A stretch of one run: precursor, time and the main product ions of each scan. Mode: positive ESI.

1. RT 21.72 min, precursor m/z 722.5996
184.0742:1.000  185.0778:0.274  186.0786:0.113

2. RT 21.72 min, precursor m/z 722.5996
184.0479:1.000  185.0445:0.299  186.1007:0.138  705.5497:0.036

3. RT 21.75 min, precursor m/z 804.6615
663.6250:1.000  761.5192:0.788  746.6387:0.686  619.5859:0.671  390.3122:0.355  745.5745:0.349  605.5150:0.338  415.4891:0.230  418.4332:0.209  419.3728:0.193  386.3382:0.166  786.6089:0.158  464.3508:0.143  184.0049:0.112  523.4604:0.101  420.3342:0.083  414.8196:0.067  387.3099:0.057  664.8209:0.053  768.6862:0.051  494.4506:0.049  763.5181:0.047  680.9711:0.044  321.3774:0.043  490.4791:0.043  688.4291:0.035  762.5370:0.034  292.3363:0.034

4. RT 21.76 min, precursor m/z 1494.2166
747.6785:1.000  746.6545:0.617  748.6801:0.490  761.7085:0.138  760.6558:0.101  930.7341:0.092  762.6956:0.088  931.8079:0.057  1435.2526:0.056  929.6211:0.038  1434.1940:0.021

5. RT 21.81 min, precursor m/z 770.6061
710.8722:1.000  711.6324:0.171  709.8039:0.112  629.6140:0.092  184.0743:0.064

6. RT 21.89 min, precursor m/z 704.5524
340.2941:1.000  341.2972:0.592  339.2912:0.509  365.2663:0.135  267.2897:0.116  266.2826:0.093  366.2685:0.082  364.2620:0.080  314.2774:0.070  184.0739:0.068  313.2736:0.062  95.0857:0.060  315.2805:0.057  677.7055:0.047  686.5448:0.043  266.2591:0.031  339.2554:0.030  268.2919:0.028  293.8341:0.027  467.2788:0.027  538.8783:0.026  653.3331:0.026  225.8046:0.026  303.9000:0.025  415.6752:0.022

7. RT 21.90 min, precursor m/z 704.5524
365.2683:1.000  364.2386:0.688  366.2461:0.602  686.5543:0.409  340.3009:0.327  341.2715:0.227  339.2723:0.202  391.2296:0.064  392.2278:0.059  390.3736:0.041  266.2841:0.026  393.3832:0.020  267.2845:0.020

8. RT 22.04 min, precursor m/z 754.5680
393.3065:1.000  392.3575:0.687  394.3180:0.554  736.6211:0.417  362.2835:0.307  363.3027:0.165  361.3697:0.159  695.4914:0.095  711.5947:0.074  613.6213:0.061  710.6038:0.041  735.8137:0.039

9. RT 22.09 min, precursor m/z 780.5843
393.2921:1.000  392.2958:0.720  394.2789:0.526  388.3029:0.492  721.5273:0.491  762.5851:0.378  389.2630:0.293  387.3149:0.249  639.5439:0.193  737.6699:0.117  761.6462:0.100  737.0383:0.040  419.3648:0.027  722.3424:0.022  720.5925:0.020

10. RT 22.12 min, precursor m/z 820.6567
762.6192:1.000  761.5693:0.376  184.0717:0.119  635.5542:0.106  679.6602:0.078  678.9531:0.041  802.5948:0.031  760.6073:0.029

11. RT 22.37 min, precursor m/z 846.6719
661.6703:1.000  705.6247:0.276  788.6632:0.269  786.7809:0.068  787.6895:0.050  704.5285:0.025  802.6802:0.020

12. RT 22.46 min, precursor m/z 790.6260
184.0743:1.000  185.0779:0.197  186.0786:0.050  506.2645:0.045  441.2397:0.040  167.9806:0.039  125.0005:0.023  185.9911:0.022  443.2557:0.020

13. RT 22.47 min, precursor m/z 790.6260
184.0193:1.000  506.2473:0.293  184.9843:0.205  747.5264:0.134  441.2123:0.104  508.2740:0.068  186.0396:0.050  484.2723:0.033  443.2580:0.026  167.9760:0.025  746.4731:0.024

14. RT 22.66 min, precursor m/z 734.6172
593.5980:1.000  636.6302:0.178  184.0529:0.115  555.6624:0.066  614.5911:0.038  537.6030:0.032  494.4114:0.030

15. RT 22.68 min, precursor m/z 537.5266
281.2789:1.000  297.3177:0.414  141.1029:0.231  155.1404:0.188  299.3617:0.095  282.3323:0.087  113.1011:0.083  537.5291:0.075  123.1220:0.074  519.5702:0.073  520.3159:0.049  279.7433:0.040  504.2288:0.040  179.2182:0.039  165.1520:0.038  471.8492:0.028  439.3574:0.027  151.0340:0.025  309.3867:0.025  211.1172:0.021  503.4177:0.020

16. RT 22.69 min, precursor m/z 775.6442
184.0743:1.000  185.0781:0.166  651.5931:0.147  634.5833:0.106  677.5513:0.058  650.5917:0.044  146.9821:0.041  186.0788:0.039  632.5818:0.025

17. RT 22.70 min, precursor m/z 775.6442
634.5957:1.000  651.6107:0.583  184.0072:0.385  677.6003:0.377  632.6627:0.341  717.6178:0.318  633.6553:0.260  650.5780:0.236  733.6008:0.170  732.5917:0.120  731.6919:0.074  716.6776:0.072  185.0215:0.070  386.2995:0.067  757.7513:0.062  714.9184:0.060  505.3431:0.048  606.5564:0.040  483.4467:0.039  715.8992:0.035  653.7474:0.028  652.4600:0.028  357.2047:0.027  441.3176:0.023  399.3603:0.020  511.3597:0.020

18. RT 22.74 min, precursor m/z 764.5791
262.2541:1.000  184.0742:0.235  164.0091:0.193  721.5173:0.180  120.9666:0.129  280.2648:0.104  250.2541:0.099  623.5403:0.073  264.2698:0.065  601.5580:0.051  185.0777:0.048  279.2690:0.044  584.5787:0.036  586.5951:0.034  602.5903:0.032  481.2719:0.030  95.0860:0.029  186.0784:0.027  145.9984:0.025  109.1017:0.025  340.3586:0.022

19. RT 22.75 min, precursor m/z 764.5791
721.5767:1.000  584.5768:0.822  262.2458:0.540  602.6093:0.309  586.6409:0.130  184.0306:0.076  623.5823:0.070  720.7015:0.060  601.6241:0.047  641.6840:0.046  386.2776:0.040  639.6143:0.039  572.6931:0.034  264.2365:0.032  340.3931:0.027  499.3306:0.024  164.0273:0.022  745.6887:0.021  746.7094:0.021

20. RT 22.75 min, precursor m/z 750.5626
184.0742:1.000  185.0779:0.276  707.5016:0.148  164.0092:0.133  186.0790:0.106  120.9665:0.100  609.5251:0.062  626.5840:0.060  146.9826:0.053  750.5555:0.050  587.5427:0.041  307.3013:0.032  439.2244:0.026  95.0859:0.023  145.9983:0.020

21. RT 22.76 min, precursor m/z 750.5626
707.4843:1.000  184.0193:0.753  626.6583:0.222  185.0726:0.169  609.6742:0.140  625.6204:0.133  603.6567:0.084  364.3221:0.061  627.6809:0.061  414.3603:0.055  663.4854:0.049  412.3523:0.046  390.4054:0.044  186.0327:0.038  387.3742:0.037  604.5870:0.032  732.5350:0.031  456.2531:0.027  607.7462:0.026  608.6761:0.024  708.1728:0.021  392.2991:0.020  441.2280:0.020

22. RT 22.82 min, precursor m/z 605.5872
570.6256:1.000  588.5864:0.872  299.3215:0.811  346.3947:0.756  341.3550:0.086  569.8463:0.070  587.0308:0.034  345.3827:0.021

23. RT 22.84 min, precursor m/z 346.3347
272.3116:1.000  254.3029:0.521  121.0895:0.226  135.1674:0.207  271.2976:0.174  149.1147:0.111  97.0688:0.094  253.2891:0.094  81.0565:0.077  111.1444:0.073  99.0995:0.059  163.1688:0.057  139.1111:0.056  136.0669:0.053  85.1103:0.044  150.1368:0.042  110.0829:0.037  137.1404:0.037  84.0986:0.031  123.0481:0.031  101.0984:0.029  328.3951:0.029  113.1463:0.028  122.1544:0.028  186.1961:0.027  167.1464:0.027  153.1564:0.027  198.2199:0.024

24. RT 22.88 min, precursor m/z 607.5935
495.2682:1.000  551.3312:0.682  439.2073:0.072  95.0859:0.061  382.2575:0.048  506.1171:0.047  423.1320:0.042  241.0363:0.041  467.2329:0.041  251.0825:0.041  199.9122:0.036  580.9621:0.036  120.1628:0.035  101.0155:0.035  118.9220:0.035  122.0978:0.034  112.8981:0.033  101.9256:0.032  98.1044:0.031

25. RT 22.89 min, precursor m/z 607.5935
572.5576:1.000  551.4440:0.879  590.5770:0.777  348.3405:0.332  347.3554:0.307  300.2990:0.281  301.2259:0.240  299.3427:0.188  346.3289:0.145  589.7168:0.143  495.2816:0.142  550.6959:0.115  537.3398:0.058  588.6115:0.038  570.6650:0.034  302.2337:0.031  547.5176:0.028  266.2779:0.025  343.4251:0.022  321.3676:0.021

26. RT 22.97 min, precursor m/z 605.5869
570.5898:1.000  588.5919:0.772  299.2376:0.634  346.3557:0.627  587.6984:0.478  264.2653:0.293  265.2494:0.277  586.6977:0.123  569.9214:0.075  321.3657:0.067  247.2221:0.066  300.2990:0.060  267.2964:0.054  575.6690:0.050  282.3107:0.049  341.3587:0.037  438.3977:0.029  283.2588:0.021

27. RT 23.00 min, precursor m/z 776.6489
184.0401:1.000  733.5453:0.909  185.0287:0.213  635.5539:0.137  186.1255:0.068  414.2461:0.068  732.9200:0.061  653.5845:0.050  483.3705:0.033  465.1945:0.031

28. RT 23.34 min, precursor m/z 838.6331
146.9827:1.000  655.5613:0.576  633.5853:0.410  654.6110:0.395  779.5590:0.239  778.6037:0.180  653.6080:0.119  838.6348:0.109  652.6037:0.032  495.2874:0.030  184.0743:0.024  777.5993:0.023

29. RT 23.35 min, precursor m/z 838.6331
779.5164:1.000  778.8185:0.858  780.2088:0.610  655.6782:0.259  778.0188:0.245  654.7431:0.047  633.7006:0.020

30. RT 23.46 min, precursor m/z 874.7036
689.6276:1.000  733.6232:0.427  815.6342:0.189  874.7067:0.068  816.7623:0.041  814.7178:0.035  691.6708:0.022

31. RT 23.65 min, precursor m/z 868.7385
792.7786:1.000  810.7972:0.320  810.0751:0.247  184.0480:0.228  630.7177:0.197  792.0734:0.141  648.5490:0.094  808.6387:0.056  528.3433:0.052  793.4143:0.030  825.6523:0.025  812.0611:0.020

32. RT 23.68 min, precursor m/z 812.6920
184.0744:1.000  207.9991:0.330  146.9825:0.169  120.9673:0.084  753.5759:0.079  264.2719:0.064  265.2755:0.060  605.5558:0.055  775.0166:0.047  618.4214:0.041  209.2042:0.040  283.2874:0.040  533.8723:0.039  684.3934:0.039  794.9691:0.038  720.5987:0.037  266.2780:0.036  557.6511:0.036  646.3588:0.036  563.9634:0.036  274.1017:0.033  324.0042:0.032  323.2621:0.032

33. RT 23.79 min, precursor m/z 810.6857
146.9826:1.000  627.6036:0.711  751.5814:0.598  626.5892:0.505  184.0743:0.444  750.5823:0.230  164.0094:0.191  605.5414:0.190  647.6008:0.160  418.3430:0.141  669.5834:0.131  419.3450:0.127  627.5271:0.126  120.9668:0.109  207.9992:0.102  262.2538:0.101  133.0864:0.089  417.3385:0.076  291.2325:0.075  135.1172:0.046  95.0860:0.044  121.1017:0.040  767.5617:0.039  280.2663:0.039  185.0777:0.038  247.2078:0.038  227.2497:0.026  97.1017:0.026

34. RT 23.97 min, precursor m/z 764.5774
640.6035:1.000  146.9825:0.320  600.6130:0.034  184.0742:0.028  618.6205:0.026

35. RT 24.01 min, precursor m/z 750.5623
184.0740:1.000  626.5849:0.512  750.5712:0.317  185.0777:0.290  186.0797:0.119  120.9676:0.071  164.0086:0.071  470.1199:0.067  150.8992:0.063  526.2023:0.062  401.2469:0.060  266.9254:0.058  604.1781:0.057  230.0667:0.056  187.8771:0.056  361.2717:0.055  124.8399:0.054  133.9114:0.050

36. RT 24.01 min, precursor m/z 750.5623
626.6683:1.000  707.6981:0.363  184.0935:0.348  364.3029:0.183  692.7172:0.170  732.6967:0.150  663.5426:0.141  387.2218:0.132  652.8037:0.079  690.6057:0.077  185.0787:0.076  604.7701:0.069  731.8585:0.068  609.5251:0.062  627.6847:0.046  733.6477:0.043  706.6069:0.036  441.4106:0.035  412.2346:0.034  308.2625:0.033  359.1418:0.030  629.9464:0.030  625.8347:0.029  634.6528:0.028  388.1940:0.028  665.7071:0.028  390.3463:0.027  493.3190:0.026

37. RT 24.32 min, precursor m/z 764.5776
666.6742:1.000  640.6619:0.679  665.6773:0.585  644.7017:0.530  746.6691:0.384  495.3392:0.373  745.6957:0.372  643.6580:0.301  623.7562:0.253  496.3206:0.176  579.6578:0.113  621.7635:0.113  639.9199:0.109  184.0594:0.104  706.6782:0.090  721.6466:0.087  748.7402:0.083  747.6219:0.075  620.7147:0.067  622.7303:0.063  728.7781:0.060  307.3568:0.058  497.2904:0.057  704.7802:0.053  641.8593:0.047  617.8672:0.043  727.7881:0.042  705.5418:0.041

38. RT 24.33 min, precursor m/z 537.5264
281.1902:1.000  297.3570:0.422  225.1946:0.400  263.2459:0.385  141.0996:0.272  169.1836:0.234  127.1679:0.219  155.1918:0.216  239.2020:0.215  113.0974:0.151  99.0419:0.124  183.1740:0.120  257.2632:0.086  123.1477:0.074  137.1580:0.057  165.1273:0.054  519.5443:0.052  151.1563:0.035  125.1650:0.034  309.3117:0.028  139.1631:0.026  179.1065:0.025  313.2980:0.022

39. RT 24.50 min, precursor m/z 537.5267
281.3456:1.000  297.3176:0.438  225.2239:0.388  141.0960:0.236  155.1856:0.219  127.1604:0.203  169.2184:0.192  239.2603:0.171  519.8433:0.152  183.0987:0.115  123.1407:0.106  504.3230:0.068  137.1444:0.058  253.1900:0.057  165.1903:0.047  125.1580:0.033

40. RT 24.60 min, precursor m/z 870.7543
794.7160:1.000  812.6307:0.358  632.6622:0.195  184.0064:0.087  650.6135:0.076  811.5508:0.051

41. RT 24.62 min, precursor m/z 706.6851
648.7545:1.000  688.6218:0.528  184.0840:0.476  580.5000:0.432  630.7958:0.406  356.4130:0.343  572.0872:0.269  492.5494:0.206  670.1974:0.159  675.6636:0.158  484.4645:0.154  663.6476:0.141  452.4208:0.136  357.7236:0.129  273.2691:0.121  437.2753:0.106  546.6211:0.088  417.2839:0.084  626.7719:0.062  454.3019:0.062  535.5228:0.058  471.0898:0.054  451.5074:0.052  583.2748:0.052  399.4280:0.047  632.8871:0.046  268.1774:0.043  661.3559:0.037

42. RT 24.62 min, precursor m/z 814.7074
184.0742:1.000  264.2680:0.208  265.2728:0.185  266.2743:0.068  185.0764:0.062  324.0025:0.051  750.6277:0.047  590.2565:0.037  414.3095:0.035  638.9334:0.034  125.1193:0.031  395.8624:0.030  233.9337:0.030  480.1953:0.029  405.8338:0.029  296.0343:0.028  414.7562:0.028  374.2703:0.028  100.0070:0.028  298.2649:0.028  419.8159:0.027  127.0376:0.027  177.1839:0.027  150.1165:0.026

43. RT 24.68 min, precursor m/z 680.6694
663.4693:1.000  662.6315:0.995  622.6755:0.729  604.6505:0.575  600.4459:0.232  644.8160:0.223  582.5516:0.196  661.4667:0.178  619.4096:0.143  278.2844:0.143  537.4606:0.138  660.2336:0.121  289.3347:0.118  268.3047:0.109  322.2927:0.108  648.2505:0.106  292.1962:0.101  177.1594:0.100  621.6861:0.100  547.9991:0.091  334.3198:0.091  624.4932:0.089  356.3790:0.080  578.6476:0.077  264.1571:0.072  557.3235:0.060  424.4870:0.060  293.3323:0.059

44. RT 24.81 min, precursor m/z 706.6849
184.0745:1.000  580.3672:0.074  548.7629:0.050  665.0900:0.049  316.8639:0.049  454.2236:0.046  569.2498:0.046  675.7300:0.045  328.2772:0.044  431.5017:0.043  362.7804:0.041  357.2714:0.040  136.0818:0.038  113.0568:0.037  255.7838:0.037  282.9273:0.037  135.0531:0.035  200.8772:0.035  129.1522:0.034

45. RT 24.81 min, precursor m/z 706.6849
184.0377:1.000  688.6663:0.747  580.5344:0.493  646.6912:0.198  579.6139:0.192  648.4288:0.165  675.7603:0.095  462.3500:0.092  630.6265:0.078  566.5523:0.074  497.5335:0.069  549.9326:0.064  453.4498:0.058  478.5112:0.058  599.7085:0.053  507.4550:0.052  671.8819:0.049  565.4146:0.048  632.3749:0.048  624.7236:0.048  626.6695:0.047  294.2922:0.047  185.1532:0.046  322.2939:0.046  689.8025:0.044  670.7192:0.042  615.6837:0.042  585.5945:0.042

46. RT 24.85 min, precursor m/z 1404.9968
858.5040:1.000  1387.0751:0.518  891.5144:0.343  653.2874:0.310  1208.7550:0.306  810.5735:0.302  843.5022:0.292  772.4669:0.242  1161.8353:0.242  838.3208:0.222  1346.2220:0.215  840.5616:0.189  685.6876:0.168  1178.0217:0.155  841.2787:0.152  884.4576:0.150  857.4213:0.149  1347.3190:0.145  1318.6501:0.139  1345.0696:0.122  778.6755:0.115  844.4691:0.115  621.0710:0.105  1056.9058:0.104  802.2646:0.100  596.3545:0.090  865.3740:0.085  1341.3956:0.070

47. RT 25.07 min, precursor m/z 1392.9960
818.5182:1.000  817.5311:0.743  845.4020:0.579  1355.3103:0.468  1375.2416:0.467  871.6145:0.449  843.6118:0.432  1348.9342:0.407  872.6138:0.332  854.7852:0.330  844.6074:0.307  1335.8662:0.284  575.6737:0.271  899.6829:0.261  793.5822:0.243  878.5374:0.132  1336.7992:0.116  1358.3751:0.111  752.3539:0.092  1279.1162:0.075  853.5034:0.068  1360.9446:0.063  827.1613:0.058  1059.0587:0.047

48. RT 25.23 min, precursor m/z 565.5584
309.3354:1.000  291.3621:0.771  297.3057:0.594  127.0840:0.409  169.1735:0.355  183.2375:0.341  239.2524:0.336  141.1167:0.334  197.1479:0.315  281.2525:0.236  113.1255:0.209  308.3807:0.168  257.2868:0.127  151.1731:0.112  123.0559:0.107  211.2326:0.093  137.1216:0.070  282.3027:0.055  547.6649:0.044  125.0199:0.044  263.3179:0.038  313.2479:0.037  310.3024:0.026  298.3405:0.026  285.3309:0.022  153.1682:0.021  534.6566:0.020

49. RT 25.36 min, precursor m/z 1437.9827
274.9708:1.000  575.5082:0.228  590.5253:0.201  576.5082:0.189  589.5204:0.125  561.4899:0.070  603.5366:0.070  256.9588:0.069  604.5383:0.055  95.0859:0.055  97.1011:0.053  109.1018:0.049  195.0040:0.046  135.1175:0.040  708.7950:0.038  853.9246:0.037  949.8226:0.036  978.3656:0.035  834.9448:0.035  564.0594:0.034  176.9936:0.034  582.6341:0.034  109.0088:0.033  995.4273:0.033  958.9575:0.032  169.8354:0.032  1010.1254:0.032  562.5055:0.032

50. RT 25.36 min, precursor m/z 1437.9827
864.5143:1.000  863.4490:0.926  850.4760:0.923  849.5181:0.837  575.4873:0.375  589.4835:0.367  576.4886:0.317  590.4988:0.256  836.4945:0.207  835.4304:0.195  877.5922:0.186  878.5311:0.185  848.8580:0.126  875.4274:0.106  604.4577:0.071  562.5486:0.069  838.5652:0.068  561.4724:0.062  837.4961:0.061  876.6393:0.059  603.5804:0.056  831.5352:0.054  602.5404:0.044  845.5437:0.037  563.5300:0.029  892.6493:0.028  832.5699:0.026  846.4839:0.026

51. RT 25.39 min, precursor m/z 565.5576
309.3405:1.000  253.1414:0.383  281.2905:0.373  297.3445:0.307  141.1613:0.198  327.3835:0.196  127.1135:0.191  155.1666:0.175  183.2048:0.172  547.6808:0.163  197.2211:0.118  548.5981:0.098  308.7218:0.098  123.1459:0.063  257.2207:0.052  137.1496:0.049  151.1531:0.046  483.5244:0.044  325.3632:0.041  505.4501:0.038  225.2660:0.034  266.2678:0.030  537.5877:0.029  125.1324:0.029  453.2430:0.029  286.8669:0.023  523.5612:0.022  251.2398:0.021

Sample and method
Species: Homo sapiens
MS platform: LTQ Orbitrap Velos
Treatment: viral protein NSP7 plasmid
Strain: HEK293T
Material: cells
Time: 48 h
Dataset: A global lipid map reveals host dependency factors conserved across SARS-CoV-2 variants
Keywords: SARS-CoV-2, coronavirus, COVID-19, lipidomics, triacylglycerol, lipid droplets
